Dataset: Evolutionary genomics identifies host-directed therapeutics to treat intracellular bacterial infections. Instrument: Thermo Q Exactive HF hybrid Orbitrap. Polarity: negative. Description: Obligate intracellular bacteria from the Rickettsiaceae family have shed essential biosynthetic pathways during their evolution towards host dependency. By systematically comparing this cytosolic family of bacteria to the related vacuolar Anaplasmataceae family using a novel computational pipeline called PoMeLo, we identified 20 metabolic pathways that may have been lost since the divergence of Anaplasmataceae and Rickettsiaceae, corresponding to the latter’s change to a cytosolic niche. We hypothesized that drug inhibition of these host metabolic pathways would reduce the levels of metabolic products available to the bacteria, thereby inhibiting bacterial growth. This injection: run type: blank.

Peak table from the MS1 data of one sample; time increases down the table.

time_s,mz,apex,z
439,112.9639,7.9e4,-
441,128.8780,7.2e4,-
441,180.8995,3.6e5,-
441,386.8412,1.5e5,-
441,92.9279,7.8e4,-
441,408.8233,6.3e4,-
441,335.8910,3.9e5,1
441,164.8360,2.4e5,-
441,187.8609,2.2e5,1
441,116.9518,6.9e4,-
441,340.8360,5.2e4,-
441,117.9286,4.3e5,-
441,188.9331,1.0e5,-
441,260.9160,7.4e4,-
441,174.8287,6.5e4,-
441,184.9158,6.4e4,-
441,267.0099,6.1e4,-
441,194.9885,5.8e4,-
441,226.9947,5.5e4,-
442,172.8300,1.5e5,-
442,102.9487,1.3e5,-
442,248.8870,6.4e4,-
442,130.9924,6.1e4,-
442,291.0074,5.4e4,-
444,92.9957,1.0e5,-
444,176.9979,7.5e4,-
444,94.9806,7.5e4,-
444,116.9058,6.8e4,-
444,209.0041,6.0e4,-
444,259.0010,5.4e4,-
444,61.9792,5.4e4,-
444,96.9601,5.0e4,-
444,187.9417,5.6e5,-
444,232.9318,4.4e5,1
444,229.9371,2.5e5,-
444,144.9917,1.5e5,-
444,119.9469,7.6e4,-
444,186.9338,6.5e4,-
444,241.0105,5.2e4,-
444,302.0241,1.4e5,1
